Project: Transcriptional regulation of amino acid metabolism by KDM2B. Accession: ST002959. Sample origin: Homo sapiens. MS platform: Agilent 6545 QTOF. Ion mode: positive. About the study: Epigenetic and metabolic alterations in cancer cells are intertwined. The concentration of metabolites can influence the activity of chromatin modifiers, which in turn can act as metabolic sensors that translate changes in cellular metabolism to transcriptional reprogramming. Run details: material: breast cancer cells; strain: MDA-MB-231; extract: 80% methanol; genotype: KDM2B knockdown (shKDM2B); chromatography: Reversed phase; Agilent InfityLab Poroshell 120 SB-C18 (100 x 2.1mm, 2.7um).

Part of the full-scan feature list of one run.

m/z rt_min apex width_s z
181.1584 13.63 1.9e5 4 -
86.0605 13.63 1.7e5 4 -
255.1221 13.64 3.5e5 4 1
209.1168 13.64 1.9e5 3 -
354.2268 13.64 1.8e5 6 -
234.2054 13.64 1.6e5 5 -
333.1660 13.64 1.6e5 4 -
300.3255 13.65 1.2e6 5 1
302.2317 13.65 4.9e5 6 1
285.2054 13.65 4.7e5 6 -
267.1948 13.65 4.6e5 7 -
330.2633 13.65 3.5e5 7 1
166.9846 13.65 3.3e5 34 -
294.2267 13.65 1.6e5 4 -
398.2529 13.65 1.6e5 5 -
223.1688 13.65 1.5e5 56 -
242.2297 13.67 1.7e5 4 -
237.1115 13.68 3.3e5 6 1
792.4946 13.70 7.4e5 5 2
246.1516 13.70 6.7e5 7 1
528.6668 13.70 5.5e5 5 3
821.5331 13.70 3.0e5 4 1
224.1639 13.70 1.7e5 4 -
286.2731 13.70 1.7e5 3 -
785.4895 13.71 7.2e5 5 2
207.1375 13.71 7.0e5 6 1
193.1219 13.71 4.2e5 5 -
135.0802 13.71 2.7e5 15 -
523.9943 13.71 2.7e5 5 3
136.0213 13.71 1.7e5 7 -
239.1995 13.72 3.6e5 8 -
104.0755 13.72 1.7e5 6 -
349.1058 13.74 3.3e5 5 1
240.1947 13.75 5.9e5 4 -
303.2634 13.75 4.2e5 4 -
127.0724 13.75 1.9e5 103 -
342.1901 13.77 2.5e5 6 1
231.1582 13.78 2.8e5 6 -
185.1530 13.78 2.0e5 27 -
248.1846 13.78 2.0e5 7 -
86.0604 13.78 1.5e5 11 -
245.1742 13.79 3.5e5 4 -
770.4822 13.79 2.3e5 5 2
513.9920 13.79 1.9e5 4 3
191.1422 13.81 1.1e6 5 1
387.1212 13.81 1.6e5 4 -
334.2211 13.82 1.3e6 5 1
317.1949 13.82 8.9e5 4 -
312.2163 13.82 8.7e5 6 1
201.1267 13.82 4.7e5 5 1
340.2473 13.82 4.7e5 5 1
362.2524 13.82 3.7e5 6 1
331.2105 13.82 2.4e5 4 -
318.2798 13.83 4.3e5 4 1
131.0102 13.83 1.8e5 86 -
136.0213 13.84 1.7e5 4 -
239.1269 13.84 1.5e5 38 -
925.5842 13.85 4.4e5 4 1
209.1531 13.85 2.7e5 7 -
215.1820 13.85 1.8e5 18 -
433.3305 13.86 2.4e5 261 -
185.1644 13.86 1.6e5 5 -
284.1851 13.88 4.9e5 5 -
193.1219 13.88 4.2e5 5 -
249.1478 13.88 3.0e5 5 -
221.1167 13.88 1.5e5 8 -
254.1740 13.89 1.3e6 5 -
107.0493 13.89 4.3e5 5 -
318.2992 13.89 2.8e5 3 -
537.2173 13.89 2.3e5 6 1
520.1927 13.89 1.7e5 6 -
237.1479 13.89 1.6e5 11 -
304.2111 13.89 1.4e5 16 -
225.0902 13.90 4.7e5 5 -
272.2573 13.90 4.5e5 6 -
352.0804 13.90 4.0e5 5 1
205.1216 13.90 2.3e5 13 -
310.1999 13.90 2.2e5 5 -
443.1117 13.90 2.0e5 6 1
104.0755 13.90 1.8e5 7 -
309.1687 13.90 1.5e5 6 -
282.1695 13.91 7.7e5 4 -
792.4949 13.92 1.1e6 5 2
242.2110 13.92 2.9e5 6 -
534.3421 13.92 1.9e5 4 3
243.1946 13.93 4.4e5 6 -
229.1792 13.93 3.8e5 8 -
478.2054 13.93 3.7e5 4 1
346.1275 13.93 2.1e5 4 -
260.1849 13.95 1.2e6 5 1
151.1477 13.95 3.9e5 6 -
201.1267 13.95 3.7e5 5 -
197.1530 13.95 3.7e5 27 -
523.9943 13.96 8.1e5 5 3
235.1319 13.98 4.2e5 4 -
338.1585 13.98 2.6e5 5 1
161.0593 13.98 2.2e5 5 -
288.2890 13.99 4.6e5 11 -
134.9961 13.99 2.9e5 13 -
287.2681 14.00 2.3e5 4 -
240.1949 14.00 1.6e5 6 -
280.1873 14.02 4.0e5 5 -
277.2000 14.03 6.8e5 5 1
322.2577 14.03 3.9e5 5 1
267.1948 14.03 2.3e5 3 -
318.2263 14.03 2.2e5 10 1
217.1215 14.03 1.9e5 5 -
185.1644 14.03 1.8e5 11 -
285.2051 14.04 5.2e5 3 -
249.1477 14.04 1.7e5 6 -
271.1899 14.05 3.1e5 3 -
316.2473 14.05 2.9e5 6 -
283.2625 14.05 1.8e5 60 -
136.0615 14.05 1.7e5 8 -
246.2058 14.06 2.0e5 18 -
153.0907 14.06 1.6e5 38 -
183.1738 14.07 1.9e5 8 -
533.3238 14.09 4.8e5 4 1
288.2521 14.09 2.9e5 5 -
347.2685 14.09 1.7e5 4 -
500.3788 14.09 1.7e5 9 1
315.1221 14.10 9.6e5 6 1
360.1798 14.10 8.6e5 6 1
285.2892 14.10 7.9e5 4 -
150.0627 14.10 1.6e5 3 -
298.2732 14.11 1.7e5 4 -
350.2797 14.11 1.4e5 5 -
271.2736 14.12 2.7e5 4 -
136.0212 14.12 1.7e5 6 -
86.0968 14.13 1.6e5 30 -
245.1742 14.14 8.7e5 4 -
259.1897 14.14 8.4e5 4 -
294.2051 14.14 6.6e5 4 -
221.1167 14.14 5.3e5 4 1
277.1792 14.14 4.3e5 4 -
129.1270 14.14 4.0e5 5 -
322.2371 14.14 3.4e5 4 -
253.1788 14.14 2.7e5 8 -
267.1559 14.14 2.5e5 4 -
227.1632 14.14 2.2e5 3 -
450.2683 14.14 2.1e5 10 1
411.1217 14.14 1.5e5 5 -
186.2209 14.16 4.8e5 4 -
287.2207 14.16 1.5e5 6 -
426.1322 14.18 8.6e5 5 1
301.2835 14.18 6.3e5 5 -
333.2165 14.18 2.3e5 4 -
288.2890 14.19 9.6e5 5 -
265.1786 14.19 5.6e5 5 1
209.1527 14.20 4.4e5 6 -
280.1872 14.20 2.3e5 5 -
131.0102 14.20 1.6e5 9 -
181.1582 14.20 1.6e5 8 -
199.1685 14.21 8.0e5 3 -
111.1167 14.21 4.3e5 8 -
177.0540 14.21 4.0e5 5 -
217.1791 14.21 3.5e5 8 -
296.1846 14.21 3.2e5 4 -
198.1847 14.21 1.8e5 6 -
331.2942 14.21 1.5e5 4 -
270.3142 14.23 1.1e6 4 1
287.1400 14.23 5.6e5 6 -
357.3102 14.23 1.8e5 5 -
104.1070 14.24 2.5e5 5 -
346.3094 14.25 4.2e5 6 1
490.2791 14.25 3.3e5 4 1
488.3007 14.25 2.6e5 4 1
502.2794 14.25 1.4e5 4 -
252.1711 14.26 3.3e5 4 -
256.2626 14.27 2.3e5 4 -
310.1999 14.27 1.6e5 7 -
150.0151 14.27 1.5e5 85 -
220.1454 14.30 2.5e5 5 -
136.0615 14.31 1.7e5 9 -
309.0913 14.33 2.0e5 5 -
256.2263 14.33 1.5e5 4 -
267.1948 14.35 2.4e5 4 -
191.1536 14.35 2.0e5 51 -
285.2051 14.36 3.0e5 8 -
237.1842 14.36 2.1e5 17 -
322.1644 14.38 2.5e5 5 -
359.2416 14.39 2.2e5 7 -
117.1022 14.40 3.7e5 18 -
104.0755 14.40 2.1e5 8 -
159.1124 14.41 1.2e6 234 -
116.0706 14.41 6.4e5 41 -
321.1112 14.41 1.8e5 4 -
176.0928 14.41 1.8e5 24 -
437.3105 14.41 1.6e5 4 -
409.2807 14.42 3.8e5 4 1
392.2534 14.42 3.6e5 4 1
136.0213 14.42 2.5e5 41 -
288.1950 14.42 2.4e5 27 -
260.1850 14.44 8.3e5 8 1
338.2320 14.44 5.4e5 4 1
229.1430 14.44 2.0e5 3 -
426.3200 14.44 2.0e5 4 -
287.2208 14.45 2.6e5 10 -
213.1841 14.46 3.2e5 42 -
177.0066 14.47 1.7e5 160 -
151.1476 14.47 1.6e5 7 -
225.1952 14.48 9.0e5 30 -
302.1957 14.48 3.2e5 5 -
202.1797 14.48 2.0e5 6 -
312.2164 14.48 1.5e5 5 -
317.2792 14.49 4.6e5 4 -
185.1530 14.49 4.2e5 6 -
167.1427 14.49 2.6e5 3 -
311.2324 14.49 2.2e5 5 -
229.1793 14.49 2.0e5 7 -
254.2106 14.50 6.3e5 4 -
270.2613 14.50 3.1e5 6 -
104.1072 14.52 4.1e5 7 -
231.1373 14.52 2.3e5 4 -
220.2053 14.53 4.4e5 5 -
506.2019 14.53 3.1e5 5 1
370.2573 14.54 3.2e5 4 -
331.1164 14.54 2.8e5 4 -
348.1428 14.54 2.6e5 3 -
353.2219 14.54 2.5e5 6 1
227.1996 14.54 2.1e5 22 -
219.1735 14.54 1.6e5 36 -
407.1121 14.54 1.5e5 6 -
233.1528 14.55 2.2e5 8 -
267.2673 14.55 1.9e5 18 -
250.1794 14.55 1.7e5 5 -
251.1997 14.55 1.6e5 51 -
437.0308 14.56 2.9e5 5 1
94.0653 14.56 2.3e5 109 -
350.0777 14.56 1.9e5 5 -
304.2475 14.56 1.7e5 17 -
318.2264 14.57 2.2e5 18 -
255.1946 14.57 1.8e5 43 -
153.1271 14.57 1.7e5 5 -
478.2646 14.59 5.8e5 6 1
271.2259 14.59 4.2e5 12 -
302.2679 14.59 2.0e5 5 -
239.1995 14.59 1.5e5 7 -
346.2576 14.59 1.4e5 15 -
310.1999 14.60 1.0e6 5 1
265.1789 14.60 2.1e5 7 -
338.2315 14.60 1.6e5 4 -
259.1898 14.61 3.5e5 6 -
245.1742 14.61 3.1e5 4 -
443.1118 14.61 3.1e5 5 1
282.2056 14.61 2.9e5 4 -
209.1528 14.61 1.5e5 7 -
286.2365 14.62 2.3e5 7 -
314.2682 14.62 1.4e5 6 -
261.1793 14.63 2.6e5 4 -
227.2110 14.63 2.2e5 10 -
154.0496 14.63 1.8e5 4 -
347.3259 14.64 1.8e5 5 -
139.1113 14.64 1.5e5 76 -
239.2109 14.66 3.5e5 6 1
183.1738 14.66 1.8e5 19 -
210.1847 14.66 1.5e5 6 -
153.0907 14.66 1.5e5 3 -
346.3094 14.66 1.4e5 3 -
375.3004 14.67 2.8e5 4 -
274.2730 14.67 2.7e5 19 -
221.1528 14.67 1.8e5 10 -
336.1038 14.68 4.2e5 4 1
256.2262 14.68 3.4e5 6 -
306.1616 14.68 2.9e5 6 -
319.0774 14.68 1.6e5 4 -
279.1582 14.68 1.4e5 94 -
233.1890 14.69 1.2e6 4 1
442.2790 14.69 5.4e5 4 1
309.2048 14.69 4.2e5 6 -
399.1202 14.69 3.2e5 4 1
372.1753 14.69 1.7e5 3 -
430.8878 14.70 8.9e5 4 1
447.9144 14.70 7.9e5 4 -
449.9103 14.70 6.0e5 5 1
355.1486 14.70 5.5e5 4 1
428.8906 14.70 5.4e5 3 -
445.9162 14.70 4.2e5 5 -
434.8811 14.70 3.5e5 4 -
477.9429 14.70 1.8e5 4 -
475.9446 14.71 2.1e5 4 -
279.2313 14.71 1.6e5 13 -
332.2781 14.71 1.5e5 27 -
108.0809 14.71 1.5e5 315 -
257.2103 14.73 1.2e6 6 -
243.1946 14.73 9.8e5 10 -
219.1950 14.73 2.8e5 4 -
236.2215 14.73 2.4e5 6 -
163.1326 14.73 2.3e5 85 -
606.3483 14.73 1.9e5 5 -
311.2323 14.74 5.9e5 5 1
181.1583 14.74 1.7e5 34 -
153.1271 14.74 1.7e5 8 -
209.1893 14.74 1.5e5 3 -
260.2211 14.75 4.6e5 10 -
130.9874 14.75 1.7e5 17 -
294.2051 14.78 8.4e5 4 -
289.0846 14.78 4.2e5 4 -
299.2208 14.78 3.9e5 6 -
302.2317 14.78 3.4e5 6 1
117.1022 14.78 2.8e5 11 -
221.1167 14.78 2.6e5 4 -
197.1895 14.78 2.3e5 13 -
322.2371 14.78 2.2e5 4 -
262.2008 14.80 7.8e5 6 1
285.2052 14.80 4.9e5 6 -
191.1536 14.80 1.7e5 29 -
267.1948 14.81 4.7e5 8 1
310.1998 14.81 3.2e5 6 -
211.1689 14.82 6.1e5 10 1
376.2689 14.82 4.7e5 9 1
359.2415 14.82 2.4e5 9 -
348.2368 14.82 1.5e5 15 -
139.0751 14.82 1.5e5 6 -
236.0735 14.83 5.7e5 91 -
272.2572 14.83 4.7e5 5 -
320.2426 14.83 2.6e5 10 -
167.1063 14.83 1.5e5 31 -
335.1953 14.84 5.5e5 4 1
352.2220 14.84 5.2e5 4 -
380.2531 14.84 2.4e5 4 -
247.1688 14.84 1.6e5 4 -
483.1429 14.85 1.1e6 5 1
287.2207 14.85 6.2e5 5 -
276.2163 14.85 5.4e5 5 -
273.2055 14.85 2.8e5 5 -
259.1897 14.85 2.6e5 6 -
324.2155 14.85 1.8e5 6 -
297.2413 14.89 3.3e5 23 1
314.2682 14.89 1.5e5 8 -
291.1949 14.91 2.2e5 6 -
269.2582 14.92 4.7e5 9 -
302.1383 14.92 2.2e5 4 -
349.1059 14.94 1.3e6 5 1
354.2838 14.94 3.3e5 5 1
253.2152 14.94 1.9e5 22 -
267.2674 14.94 1.9e5 19 -
272.2211 14.96 2.3e5 6 -
197.1530 14.96 1.5e5 12 -
421.1271 14.97 3.3e5 4 1
240.2313 14.97 2.8e5 4 -
279.1582 14.97 1.5e5 12 -
198.1849 14.97 1.5e5 11 -
322.2371 14.98 3.2e5 4 1
277.1793 14.99 1.2e6 4 1
161.0957 14.99 1.2e6 4 1
203.1060 14.99 8.2e5 4 1
294.2051 14.99 7.7e5 4 -
221.1167 14.99 6.6e5 5 1
238.1431 14.99 1.7e5 4 -
239.2110 15.01 1.2e6 10 -
293.1738 15.01 3.1e5 6 -
313.2366 15.02 5.1e5 13 1
400.1665 15.02 4.4e5 4 1
269.2102 15.02 4.0e5 8 -
274.2731 15.02 2.5e5 6 -
330.2625 15.03 5.6e5 22 -
295.2261 15.03 4.0e5 21 -
358.2942 15.03 2.3e5 15 -
136.1117 15.03 1.8e5 8 -
334.2213 15.03 1.7e5 10 -
332.2781 15.03 1.5e5 3 -
166.9846 15.04 6.4e5 65 -
256.2993 15.04 1.5e5 4 -
270.2416 15.05 4.5e5 6 -
117.0910 15.05 2.6e5 11 -
305.1734 15.06 4.5e5 8 -
322.2003 15.06 3.1e5 8 -
470.2744 15.08 1.3e6 4 1
302.3042 15.08 1.1e6 5 1
404.2637 15.08 4.0e5 6 1
283.2732 15.08 3.4e5 3 -
234.1614 15.09 1.1e6 4 -
336.1038 15.09 3.2e5 4 1
329.1523 15.09 2.6e5 4 -
319.0774 15.09 1.4e5 4 -
301.1767 15.10 1.1e6 4 1
379.1187 15.10 6.5e5 4 1
365.1402 15.10 6.4e5 5 1
620.3623 15.10 3.5e5 4 1
363.1466 15.10 2.6e5 5 -
310.2362 15.10 2.1e5 4 -
366.2627 15.10 1.5e5 5 -
362.2522 15.13 5.0e5 6 1
345.2257 15.13 3.7e5 6 -
117.1022 15.13 3.2e5 13 -
136.0213 15.13 2.2e5 28 -
485.1226 15.13 1.6e5 5 -
197.1896 15.13 1.5e5 3 -
221.1527 15.14 1.7e5 3 -
483.1430 15.14 1.6e5 6 -
343.1529 15.14 1.6e5 5 -
285.2412 15.14 1.5e5 7 -
116.1433 15.16 5.7e5 17 -
116.0706 15.17 5.4e5 9 -
286.2366 15.17 1.8e5 8 -
223.0630 15.18 6.3e5 20 -
527.0421 15.18 3.5e5 4 1
472.1737 15.18 2.1e5 4 1
333.1178 15.18 1.8e5 42 -
